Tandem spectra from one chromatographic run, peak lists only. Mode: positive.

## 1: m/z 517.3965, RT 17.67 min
    362.3165 = 62
    363.3118 = 36
    364.3161 = 254
    390.3577 = 51
    430.4767 = 38
    431.3792 = 999
    432.0968 = 49
    444.4170 = 35
    461.3787 = 238
    487.4317 = 438
    499.4383 = 61

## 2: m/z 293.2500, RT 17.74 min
    123.1185 = 106
    149.1795 = 94
    151.1246 = 85
    181.1680 = 74
    191.2045 = 75
    195.2384 = 65
    209.1104 = 147
    221.2286 = 191
    235.2545 = 83
    236.2153 = 162
    237.2010 = 165
    257.2411 = 67
    275.2458 = 999
    276.2528 = 87

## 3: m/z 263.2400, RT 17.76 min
    123.0532 = 68
    132.1299 = 100
    135.1317 = 65
    149.0752 = 64
    175.1632 = 105
    177.1216 = 67
    178.1175 = 54
    179.1456 = 61
    189.1800 = 54
    205.2231 = 57
    207.1367 = 79
    217.2137 = 53
    245.2082 = 999
    245.8086 = 62

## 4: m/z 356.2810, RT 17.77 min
    227.1308 = 51
    268.1992 = 999
    269.0157 = 42
    283.3169 = 49
    313.2590 = 42
    320.2765 = 41
    338.3100 = 135
    339.2758 = 104
    341.2855 = 67

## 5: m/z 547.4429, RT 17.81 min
    282.2220 = 34
    349.2655 = 260
    435.3655 = 381
    461.4271 = 999
    462.1112 = 48
    474.4883 = 31
    517.5153 = 41
    529.4800 = 118
    530.4298 = 270

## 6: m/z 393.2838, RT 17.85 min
    337.2718 = 44
    374.3241 = 117
    375.3535 = 418
    376.3239 = 999

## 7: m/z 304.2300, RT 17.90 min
    246.1852 = 26
    286.2162 = 777
    304.2264 = 999

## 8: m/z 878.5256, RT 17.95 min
    229.1755 = 146
    271.0875 = 999
    384.3582 = 119
    385.2524 = 218
    457.3867 = 70
    499.2317 = 142
    571.4474 = 75
    766.7839 = 64
    801.5771 = 168
    815.4467 = 133
    841.9133 = 68
    843.4004 = 988
    860.7253 = 112
    861.7278 = 316

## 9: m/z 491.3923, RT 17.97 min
    225.1453 = 31
    379.2683 = 655
    380.2731 = 999
    491.3936 = 362

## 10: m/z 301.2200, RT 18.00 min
    140.1640 = 283
    149.0189 = 275
    175.0269 = 155
    179.1284 = 207
    189.1617 = 138
    217.0665 = 289
    231.1880 = 171
    240.2053 = 265
    241.1614 = 125
    243.1395 = 129
    245.2141 = 507
    259.2120 = 159
    273.1954 = 233
    283.2137 = 999

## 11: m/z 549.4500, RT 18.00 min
    138.1272 = 5
    184.0731 = 11
    281.1951 = 36
    282.2018 = 14
    307.2116 = 5
    393.3201 = 53
    394.3261 = 70
    395.3316 = 16
    420.3408 = 6
    436.3260 = 111
    437.3313 = 66
    549.4559 = 999

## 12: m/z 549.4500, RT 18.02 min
    281.2155 = 137
    282.2026 = 48
    350.2962 = 33
    393.3781 = 200
    394.3549 = 193
    395.3534 = 33
    436.3610 = 999
    437.3217 = 401
    462.4374 = 110
    463.4291 = 69

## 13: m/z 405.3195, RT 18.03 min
    251.2087 = 999
    279.1423 = 124
    303.1921 = 806
    304.1566 = 72
    331.2699 = 204
    333.2795 = 280
    347.3124 = 92
    369.3431 = 78
    375.2704 = 595
    386.4258 = 73
    387.3053 = 567
    388.3233 = 94
    389.2563 = 105
    390.2976 = 271

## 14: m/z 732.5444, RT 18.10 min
    97.1009 = 45
    99.1167 = 32
    111.1167 = 39
    117.0907 = 162
    131.0700 = 55
    133.0855 = 999
    175.0958 = 33
    177.1116 = 259
    184.0727 = 520
    221.1374 = 32
    257.2462 = 34

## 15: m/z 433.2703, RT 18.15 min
    112.9431 = 58
    168.9971 = 736
    247.2062 = 97
    265.2704 = 999
    279.1775 = 71
    321.2354 = 120
    349.2877 = 50
    375.3175 = 58
    377.2322 = 73
    387.2929 = 80
    397.4276 = 80
    415.3726 = 830
    416.3222 = 97
    424.8589 = 121

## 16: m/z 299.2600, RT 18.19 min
    96.0850 = 136
    144.1213 = 83
    169.1617 = 111
    177.1820 = 82
    197.2329 = 89
    217.2233 = 138
    229.2296 = 153
    239.2423 = 235
    243.1855 = 148
    257.2308 = 132
    263.2828 = 344
    271.3244 = 999
    281.2779 = 744
    282.2905 = 140

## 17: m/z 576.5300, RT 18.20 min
    133.0857 = 10
    140.1432 = 266
    325.2704 = 33
    352.2814 = 52
    437.3957 = 91
    464.4064 = 303
    576.5329 = 999

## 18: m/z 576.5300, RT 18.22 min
    140.0663 = 30
    325.2555 = 47
    352.2585 = 119
    437.4378 = 211
    463.4525 = 35
    464.4502 = 999
    465.3389 = 53
    558.4815 = 48
    559.4340 = 115

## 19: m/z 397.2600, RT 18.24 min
    149.0270 = 177
    219.1355 = 62
    231.1770 = 222
    271.1579 = 999
    275.1639 = 343
    309.3391 = 74
    323.2649 = 55
    333.3031 = 48
    337.2923 = 94
    341.2298 = 107
    351.3182 = 238
    361.3167 = 94
    378.3626 = 118
    379.3109 = 827

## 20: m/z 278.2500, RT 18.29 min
    67.0567 = 41
    71.1006 = 59
    109.1284 = 132
    127.0569 = 831
    138.0899 = 56
    141.1188 = 913
    149.1551 = 37
    152.1788 = 108
    166.0955 = 143
    206.2060 = 37
    222.1911 = 40
    243.2774 = 65
    260.2712 = 999

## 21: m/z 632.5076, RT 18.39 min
    365.3377 = 63
    433.4326 = 37
    434.4330 = 38
    477.4926 = 240
    478.4763 = 277
    519.5530 = 176
    520.4720 = 999
    521.2775 = 58
    545.5584 = 94
    546.5400 = 190
    559.5507 = 42
    560.6561 = 40
    614.5402 = 33
    617.7015 = 35

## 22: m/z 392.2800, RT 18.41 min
    291.1797 = 122
    308.2181 = 53
    373.3712 = 71
    374.3288 = 412
    375.2999 = 999

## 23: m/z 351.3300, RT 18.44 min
    109.1219 = 103
    123.0901 = 43
    137.1034 = 30
    149.1357 = 52
    151.1763 = 142
    191.2055 = 139
    193.0821 = 39
    209.1900 = 36
    293.3412 = 32
    295.2183 = 82
    315.3220 = 123
    333.3597 = 999
    334.3160 = 37

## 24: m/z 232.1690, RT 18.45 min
    107.1408 = 240
    135.1245 = 440
    136.1664 = 322
    158.1768 = 330
    169.0788 = 106
    172.1888 = 187
    175.1147 = 728
    176.1130 = 750
    187.1782 = 95
    190.1814 = 253
    205.1499 = 89
    213.1081 = 94
    214.2229 = 999
    217.9248 = 140

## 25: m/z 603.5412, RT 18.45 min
    140.1431 = 816
    240.1562 = 63
    352.2810 = 77
    379.2920 = 186
    464.4064 = 139
    491.4174 = 431
    603.5422 = 999

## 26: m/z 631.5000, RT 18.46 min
    103.0388 = 8
    140.1431 = 70
    141.1463 = 9
    365.2527 = 29
    433.3147 = 99
    459.3670 = 18
    463.3116 = 8
    477.3771 = 158
    519.3747 = 176
    545.4399 = 173
    558.4466 = 15
    559.4551 = 19
    616.4773 = 23
    631.4985 = 999

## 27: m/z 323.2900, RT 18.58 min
    109.0365 = 66
    123.1007 = 167
    149.1228 = 106
    165.1367 = 62
    177.2299 = 43
    181.1614 = 48
    191.1577 = 76
    193.1906 = 47
    201.1118 = 114
    265.3334 = 41
    267.1427 = 151
    277.3235 = 58
    287.2569 = 283
    305.2698 = 999

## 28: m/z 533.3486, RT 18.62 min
    195.0272 = 286
    379.3638 = 116
    393.3364 = 75
    403.3426 = 89
    420.4179 = 105
    421.3195 = 113
    441.2832 = 218
    457.4470 = 79
    473.3349 = 213
    475.4462 = 186
    477.2906 = 79
    489.4387 = 75
    515.3490 = 999
    516.4160 = 382

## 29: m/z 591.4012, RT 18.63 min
    451.4278 = 35
    478.5042 = 142
    479.4604 = 134
    531.3697 = 55
    533.4130 = 999
    535.3361 = 30
    555.5066 = 31
    573.5502 = 109
    574.6115 = 203

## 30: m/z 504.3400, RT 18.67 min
    255.2444 = 209
    486.4346 = 73
    487.4264 = 66
    495.9072 = 999

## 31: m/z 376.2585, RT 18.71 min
    209.2209 = 98
    222.2647 = 54
    275.2575 = 70
    291.2142 = 169
    292.1658 = 313
    293.2039 = 627
    302.2788 = 200
    316.3188 = 76
    318.3395 = 75
    320.2766 = 72
    341.2188 = 59
    357.3807 = 54
    358.3050 = 999
    359.2770 = 151

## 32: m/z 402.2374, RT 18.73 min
    149.1414 = 51
    191.1897 = 51
    300.3018 = 53
    318.2194 = 999
    343.3435 = 115
    345.2420 = 116
    346.1346 = 111
    356.3824 = 86
    366.3220 = 93
    367.3256 = 90
    373.4323 = 69
    383.3754 = 409
    384.3484 = 599
    385.3637 = 221

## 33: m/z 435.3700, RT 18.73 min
    138.1275 = 13
    140.1067 = 17
    169.1193 = 40
    281.2442 = 116
    323.1051 = 31
    323.2421 = 433
    363.3225 = 19
    379.1664 = 31
    435.3679 = 999

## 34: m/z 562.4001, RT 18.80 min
    123.1166 = 42
    140.1432 = 74
    202.1069 = 30
    216.1225 = 55
    296.2184 = 100
    312.7125 = 34
    408.3441 = 42
    450.3418 = 999
    476.3487 = 30

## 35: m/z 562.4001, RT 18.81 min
    433.4806 = 51
    449.5384 = 83
    450.3517 = 999
    451.0715 = 44
    475.3507 = 53
    476.4608 = 116
    504.5718 = 54
    505.6029 = 64
    516.4944 = 35
    526.4110 = 40
    543.4824 = 83
    544.4330 = 316
    545.3987 = 211
    553.3581 = 58

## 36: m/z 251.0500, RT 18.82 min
    109.0738 = 105
    123.0779 = 213
    154.1318 = 359
    167.2101 = 98
    175.1674 = 79
    179.1703 = 77
    191.2108 = 180
    194.1651 = 236
    195.2430 = 91
    205.2195 = 96
    215.2527 = 102
    232.2773 = 236
    233.2259 = 999
    234.2891 = 115

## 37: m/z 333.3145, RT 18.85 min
    109.0606 = 191
    123.0497 = 117
    137.0545 = 82
    149.0377 = 126
    151.0721 = 189
    191.0853 = 270
    193.1144 = 219
    205.1627 = 127
    211.1263 = 424
    273.1841 = 80
    277.1764 = 150
    287.2032 = 95
    297.3598 = 110
    315.2672 = 999

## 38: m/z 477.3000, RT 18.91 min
    102.0824 = 35
    364.2323 = 87
    365.2169 = 110
    419.3589 = 88
    420.2805 = 452
    421.2535 = 999
    421.9577 = 40
    458.4164 = 32
    459.3734 = 150

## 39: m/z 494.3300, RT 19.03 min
    184.0901 = 49
    381.3285 = 64
    434.4445 = 50
    436.4601 = 38
    463.2647 = 130
    476.4290 = 545
    477.3601 = 999

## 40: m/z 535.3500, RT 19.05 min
    376.3125 = 65
    379.3866 = 39
    419.4999 = 36
    422.4136 = 150
    423.3718 = 122
    475.3693 = 999
    476.3692 = 127
    477.4216 = 119
    478.6813 = 37
    479.4751 = 50
    503.4138 = 60
    516.5425 = 68
    517.5077 = 483
    518.4924 = 97

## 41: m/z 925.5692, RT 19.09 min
    339.3188 = 232
    497.4477 = 233
    519.4025 = 201
    725.7131 = 265
    726.6409 = 237
    813.6929 = 999
    839.8815 = 193
    862.5284 = 187
    865.6516 = 529
    889.7595 = 192
    891.8152 = 174
    893.4412 = 272
    907.6173 = 991
    908.6223 = 913

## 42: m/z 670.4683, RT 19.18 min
    194.9929 = 795
    196.1262 = 999
    468.4005 = 143
    557.5267 = 522
    558.4655 = 380
    597.6735 = 128
    610.5347 = 289
    611.5035 = 173
    612.4843 = 232
    634.6586 = 114
    635.6058 = 284
    651.6707 = 171
    652.6412 = 792
    653.4999 = 570

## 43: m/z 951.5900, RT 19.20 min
    251.0464 = 41
    255.2311 = 244
    256.2347 = 91
    307.1087 = 260
    308.1120 = 165
    363.1714 = 919
    364.1743 = 999
    365.1776 = 321
    419.2329 = 280
    420.2372 = 324
    421.2395 = 136
    475.2940 = 46
    476.2979 = 39
    477.2918 = 40

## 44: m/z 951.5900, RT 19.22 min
    250.9895 = 114
    252.0166 = 52
    307.0707 = 127
    308.1323 = 96
    363.1500 = 507
    364.1570 = 535
    365.1548 = 227
    419.2528 = 424
    420.2370 = 554
    421.2286 = 282
    475.3784 = 641
    476.3403 = 999
    477.3235 = 632
    933.7050 = 76

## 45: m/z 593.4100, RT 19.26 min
    480.5085 = 123
    481.3945 = 98
    517.5584 = 61
    519.5224 = 35
    533.3900 = 105
    534.4882 = 246
    535.4392 = 999
    536.3586 = 33
    537.3923 = 50
    575.5516 = 241
    576.5355 = 81
    582.0567 = 64
    584.5001 = 32
    585.2134 = 39

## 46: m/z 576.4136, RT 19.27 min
    421.4698 = 102
    436.4160 = 143
    462.4766 = 148
    463.4797 = 509
    464.4312 = 999
    477.3711 = 168
    489.5436 = 134
    502.4850 = 114
    517.4918 = 95
    518.5042 = 101
    548.5743 = 559
    557.5328 = 99
    558.5228 = 592
    559.5016 = 598

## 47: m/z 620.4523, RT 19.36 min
    184.1752 = 61
    466.5603 = 66
    507.5882 = 88
    508.4388 = 999
    522.5977 = 174
    535.3660 = 185
    560.5250 = 90
    561.5560 = 75
    562.5488 = 283
    564.3444 = 79
    565.3508 = 999
    588.5568 = 74
    602.5693 = 479
    603.5536 = 661

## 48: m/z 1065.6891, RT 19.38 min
    281.3387 = 201
    282.2717 = 186
    340.1244 = 100
    441.3074 = 85
    455.2892 = 101
    768.7107 = 103
    907.6031 = 101
    925.8772 = 117
    1005.8754 = 288
    1007.7108 = 107
    1019.7391 = 88
    1029.7845 = 161
    1047.9163 = 195
    1048.9344 = 999

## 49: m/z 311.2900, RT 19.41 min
    95.0944 = 214
    109.1343 = 533
    111.0941 = 135
    123.0685 = 399
    127.0602 = 144
    137.0882 = 227
    151.1239 = 999
    165.1438 = 461
    179.1817 = 207
    191.1577 = 270
    205.1917 = 174
    233.2017 = 235
    275.2762 = 849
    293.2651 = 671

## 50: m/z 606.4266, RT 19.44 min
    184.2037 = 144
    265.3031 = 216
    465.5532 = 147
    466.5415 = 127
    478.5096 = 141
    492.5123 = 195
    493.5076 = 718
    494.5153 = 999
    521.5266 = 113
    548.4993 = 181
    551.2369 = 93
    587.6342 = 115
    588.5826 = 631
    589.5093 = 528

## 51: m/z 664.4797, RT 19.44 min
    133.0859 = 160
    184.0730 = 358
    440.2129 = 89
    495.2662 = 249
    496.2687 = 588
    510.3743 = 73
    519.2545 = 110
    534.3974 = 103
    551.3237 = 107
    552.3219 = 466
    580.3648 = 238
    608.3895 = 192
    617.4847 = 92
    664.4871 = 999

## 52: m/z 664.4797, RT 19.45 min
    519.4231 = 79
    550.6180 = 75
    551.4937 = 473
    552.4883 = 541
    580.6299 = 75
    604.5081 = 75
    605.9098 = 189
    606.5321 = 762
    607.4686 = 178
    608.4841 = 999
    616.5485 = 65
    645.7269 = 80
    646.5818 = 415
    647.5895 = 239

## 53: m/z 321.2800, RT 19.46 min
    123.0963 = 71
    149.0500 = 102
    151.1769 = 80
    165.1522 = 67
    209.1443 = 213
    223.1281 = 71
    237.1620 = 83
    251.1419 = 69
    263.2160 = 163
    265.2111 = 113
    275.2462 = 91
    285.2518 = 107
    302.3172 = 82
    303.2736 = 999

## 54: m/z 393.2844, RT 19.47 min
    271.1523 = 66
    337.2170 = 46
    374.3000 = 91
    375.3073 = 436
    376.2797 = 999

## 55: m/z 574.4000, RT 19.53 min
    184.0500 = 88
    419.3185 = 43
    435.4694 = 234
    461.4508 = 48
    462.4666 = 228
    475.3347 = 999
    513.3865 = 59
    514.3527 = 69
    517.3368 = 70
    518.3543 = 70
    556.5709 = 99
    557.5073 = 434

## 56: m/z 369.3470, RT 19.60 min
    138.0858 = 84
    228.2505 = 79
    229.2520 = 86
    247.1320 = 174
    295.2176 = 77
    309.2721 = 280
    313.1900 = 223
    323.3171 = 140
    327.3306 = 168
    333.3175 = 70
    341.3882 = 102
    351.3523 = 999
    352.3216 = 277
    354.3668 = 111

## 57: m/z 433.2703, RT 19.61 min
    112.9605 = 61
    169.0099 = 756
    191.0579 = 66
    247.2151 = 101
    265.2350 = 999
    265.9660 = 54
    279.2195 = 58
    311.1910 = 45
    321.0710 = 74
    361.2851 = 40
    363.2635 = 40
    377.2154 = 93
    397.2539 = 45
    415.3787 = 392

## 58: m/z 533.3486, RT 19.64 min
    255.3002 = 999
    256.2752 = 206
    295.7858 = 169
    379.3108 = 150
    420.8257 = 477
    421.4742 = 257
    471.4689 = 197
    473.4444 = 182
    477.2066 = 927
    493.4955 = 191
    501.7500 = 170
    515.4504 = 984
    519.5002 = 165
    524.9427 = 275

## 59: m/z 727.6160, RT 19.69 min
    255.1813 = 177
    256.1880 = 98
    476.4740 = 207
    573.5670 = 55
    588.5778 = 999
    589.5848 = 63
    615.5812 = 558
    709.5284 = 145
    710.5514 = 578
    727.6135 = 65

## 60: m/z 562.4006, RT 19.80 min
    417.2630 = 127
    418.3265 = 270
    450.4909 = 362
    474.4999 = 171
    475.4492 = 286
    502.5471 = 117
    503.4466 = 148
    504.4316 = 183
    506.6603 = 124
    532.4316 = 170
    543.5151 = 239
    544.4824 = 999
    545.4236 = 507
    553.2784 = 155

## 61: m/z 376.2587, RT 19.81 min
    123.1359 = 47
    208.2165 = 36
    209.1581 = 72
    292.2761 = 128
    293.2354 = 573
    302.2437 = 331
    303.2642 = 58
    316.3079 = 54
    319.2514 = 47
    320.2701 = 49
    341.2695 = 47
    348.3724 = 49
    358.3449 = 999
    359.3391 = 180

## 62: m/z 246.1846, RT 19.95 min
    120.1562 = 140
    121.1321 = 149
    135.1260 = 209
    138.1810 = 101
    149.1520 = 252
    175.1637 = 371
    186.0115 = 178
    190.2019 = 642
    190.8799 = 107
    200.1389 = 123
    202.1013 = 197
    204.1551 = 265
    204.8856 = 160
    229.2645 = 999

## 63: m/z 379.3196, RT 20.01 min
    95.0854 = 343
    109.1010 = 999
    111.0439 = 221
    111.1167 = 229
    123.1166 = 563
    135.1166 = 308
    137.1322 = 348
    149.0594 = 231
    149.1322 = 358
    151.1478 = 463
    233.2258 = 367
    343.2989 = 264
    361.3093 = 791
    379.3164 = 992

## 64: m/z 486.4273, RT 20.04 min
    140.0927 = 114
    347.3452 = 241
    373.3971 = 108
    374.3574 = 999
    375.3440 = 82
    426.4332 = 64
    428.3868 = 56
    430.2900 = 95
    441.3855 = 59
    451.3649 = 83
    467.4751 = 111
    468.4135 = 358
    469.3837 = 288
    477.6862 = 61

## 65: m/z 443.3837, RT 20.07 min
    207.1588 = 62
    265.1402 = 92
    299.2080 = 72
    300.1848 = 81
    383.1595 = 131
    385.2922 = 116
    386.3525 = 61
    387.2373 = 188
    387.8901 = 63
    397.2296 = 134
    398.3101 = 69
    407.4236 = 60
    425.3619 = 999
    426.3501 = 169

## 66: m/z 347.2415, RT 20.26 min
    149.0531 = 38
    179.2002 = 37
    193.1864 = 35
    207.1555 = 46
    225.2678 = 52
    235.0680 = 325
    289.2563 = 43
    291.1254 = 999
    291.7672 = 41
    311.2934 = 35
    319.2339 = 134
    328.3869 = 109
    329.2855 = 499
    330.2689 = 41

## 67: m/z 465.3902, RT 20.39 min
    241.1400 = 421
    353.2650 = 999
    465.3902 = 638

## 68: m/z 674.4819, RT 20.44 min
    520.4553 = 151
    561.5548 = 77
    562.4702 = 999
    614.6313 = 34
    627.6218 = 185

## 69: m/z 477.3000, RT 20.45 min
    321.2955 = 40
    322.3358 = 42
    363.2983 = 81
    364.3043 = 342
    365.2621 = 197
    415.3196 = 48
    419.3168 = 110
    420.3221 = 464
    421.2881 = 999
    433.3089 = 32
    458.5030 = 38
    459.4425 = 145
    460.3306 = 32
    461.5040 = 41

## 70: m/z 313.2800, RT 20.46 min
    115.0786 = 999
    141.1428 = 57
    153.1231 = 135
    156.1847 = 52
    171.1343 = 440
    185.1184 = 315
    200.1521 = 394
    201.0092 = 41
    257.2204 = 74
    267.3291 = 56
    271.2969 = 34
    284.3137 = 774
    285.3148 = 898
    295.2617 = 287

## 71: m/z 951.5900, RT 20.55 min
    251.0461 = 243
    252.0494 = 109
    307.1085 = 644
    308.1119 = 479
    309.1146 = 140
    363.1710 = 999
    364.1742 = 998
    365.1772 = 354
    419.2334 = 72
    420.2372 = 89
    421.2400 = 34

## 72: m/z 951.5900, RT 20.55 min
    251.0342 = 85
    252.0324 = 55
    307.1295 = 122
    308.1242 = 102
    363.1850 = 490
    364.2152 = 531
    365.1861 = 176
    419.2703 = 435
    420.2656 = 528
    421.2684 = 202
    475.3273 = 632
    476.3435 = 999
    477.3231 = 512

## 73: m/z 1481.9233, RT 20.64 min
    779.4604 = 64
    1005.6310 = 44
    1006.6100 = 100
    1007.7520 = 999
    1125.4618 = 83
    1198.7391 = 31
    1466.0134 = 41

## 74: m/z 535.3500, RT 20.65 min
    142.1221 = 258
    184.0729 = 268
    192.2384 = 195
    227.1748 = 447
    241.3020 = 211
    241.8960 = 238
    363.1719 = 762
    419.2294 = 247
    422.3230 = 389
    437.0840 = 847
    445.3351 = 208
    469.8061 = 220
    493.1439 = 999
    530.7921 = 246

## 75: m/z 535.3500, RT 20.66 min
    422.4039 = 81
    474.5097 = 50
    475.3909 = 999
    476.4746 = 106
    479.1784 = 56
    493.2972 = 50
    517.5607 = 243
    518.5355 = 35

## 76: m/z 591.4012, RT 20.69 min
    106.9001 = 666
    116.1061 = 973
    212.7659 = 670
    218.1351 = 543
    354.9203 = 580
    363.1516 = 953
    394.3241 = 999
    400.1957 = 532
    405.1335 = 575
    479.3496 = 885
    484.5844 = 697

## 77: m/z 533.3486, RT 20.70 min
    391.3414 = 394
    393.3323 = 489
    421.4613 = 655
    422.4051 = 503
    450.3337 = 177
    475.4324 = 999
    477.1826 = 161
    478.3684 = 759
    488.5724 = 227
    515.6677 = 159
    516.4459 = 924
    517.4012 = 595
    518.8361 = 156
    525.4912 = 168

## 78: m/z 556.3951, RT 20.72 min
    149.0538 = 130
    184.0846 = 252
    371.3639 = 70
    373.3770 = 167
    405.3794 = 39
    464.4724 = 51
    496.8618 = 44
    497.5636 = 500
    498.4167 = 999
    500.4344 = 36
    521.4453 = 36
    537.5403 = 72
    538.5270 = 218
    539.5648 = 438

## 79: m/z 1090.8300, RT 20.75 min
    502.5875 = 34
    614.6161 = 151
    615.6212 = 999
    616.5959 = 883
    617.2606 = 51
    970.7633 = 36
    1090.8149 = 36

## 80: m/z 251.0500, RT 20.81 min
    123.0295 = 104
    124.0804 = 89
    137.0893 = 90
    149.1035 = 104
    153.1661 = 108
    154.1153 = 353
    167.1088 = 231
    181.1891 = 113
    191.2415 = 130
    193.2097 = 120
    194.1529 = 146
    195.2143 = 97
    233.1834 = 999
    234.2133 = 77

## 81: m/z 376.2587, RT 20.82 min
    149.1290 = 72
    235.2874 = 96
    248.2721 = 51
    291.3545 = 58
    292.2328 = 102
    293.2638 = 556
    302.2274 = 269
    319.3635 = 60
    320.2883 = 63
    334.3023 = 77
    348.4173 = 119
    357.3708 = 119
    358.3392 = 999
    359.2525 = 203

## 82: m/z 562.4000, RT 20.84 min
    449.4355 = 139
    450.3402 = 999
    475.4402 = 77
    476.4991 = 46
    499.4638 = 45
    502.4124 = 59
    503.4876 = 47
    504.4058 = 95
    505.6567 = 57
    506.5977 = 46
    543.4692 = 71
    544.7261 = 729
    545.4573 = 93
    550.6524 = 51

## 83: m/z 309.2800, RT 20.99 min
    74.0746 = 141
    109.0757 = 115
    123.1036 = 75
    140.0945 = 64
    151.1245 = 59
    165.1192 = 153
    233.2422 = 67
    243.9561 = 206
    249.3159 = 59
    251.2469 = 838
    253.1918 = 78
    263.3048 = 80
    273.2675 = 197
    291.2753 = 999

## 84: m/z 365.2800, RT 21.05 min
    123.0958 = 105
    149.1119 = 43
    151.1279 = 56
    163.1706 = 45
    243.1555 = 138
    305.2845 = 164
    307.3200 = 196
    308.3826 = 42
    309.2271 = 159
    319.3315 = 65
    329.3570 = 125
    337.3166 = 45
    347.3596 = 999
    348.2757 = 58

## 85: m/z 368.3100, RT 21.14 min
    88.0760 = 43
    106.0834 = 266
    245.1885 = 51
    246.1855 = 40
    307.3029 = 116
    312.3208 = 31
    349.3924 = 34
    350.3865 = 999
    351.3236 = 61

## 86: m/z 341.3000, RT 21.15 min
    148.9755 = 162
    219.1534 = 160
    257.1081 = 104
    267.2007 = 186
    271.1096 = 308
    281.2382 = 201
    285.1831 = 291
    295.2848 = 135
    298.2718 = 756
    299.2709 = 334
    313.3209 = 282
    323.2576 = 999
    324.2315 = 89
    341.2961 = 388

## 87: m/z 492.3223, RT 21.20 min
    140.1813 = 64
    239.1987 = 46
    351.4013 = 394
    352.3899 = 959
    353.3908 = 176
    377.4028 = 75
    378.3862 = 298
    379.3924 = 573
    380.4023 = 173
    435.4689 = 72
    436.4288 = 136
    473.4942 = 88
    474.4810 = 429
    475.4020 = 999

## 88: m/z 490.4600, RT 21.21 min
    140.0910 = 49
    239.1891 = 54
    266.2039 = 37
    351.3210 = 999
    351.9665 = 58
    377.3734 = 114
    378.3636 = 570
    472.4546 = 60
    473.3757 = 40

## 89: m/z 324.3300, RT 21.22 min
    86.1129 = 204
    170.1719 = 77
    184.2298 = 92
    212.2166 = 147
    226.2363 = 161
    240.2735 = 173
    254.2957 = 222
    266.2778 = 120
    267.2763 = 78
    268.2590 = 321
    288.3035 = 89
    305.3352 = 122
    306.3023 = 999
    307.2961 = 275

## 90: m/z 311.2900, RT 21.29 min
    123.1498 = 108
    135.0949 = 111
    137.0836 = 178
    151.0958 = 405
    165.1139 = 210
    179.1403 = 98
    191.1216 = 210
    213.1642 = 126
    227.1694 = 161
    233.1437 = 109
    241.2845 = 101
    255.1973 = 138
    275.2473 = 569
    293.2316 = 999

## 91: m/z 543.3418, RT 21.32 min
    215.1228 = 159
    283.3114 = 308
    284.2574 = 104
    403.3666 = 101
    430.4310 = 272
    431.4284 = 155
    483.3542 = 156
    485.4777 = 350
    487.3596 = 230
    511.3785 = 110
    524.4457 = 234
    525.4101 = 999
    526.3735 = 349
    531.6783 = 126

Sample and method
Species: Homo sapiens
MS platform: LTQ Orbitrap Velos
Treatment: mock infection
Method: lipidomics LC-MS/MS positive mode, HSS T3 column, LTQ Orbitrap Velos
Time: 0 h
Material: primary human airway epithelial cells
Data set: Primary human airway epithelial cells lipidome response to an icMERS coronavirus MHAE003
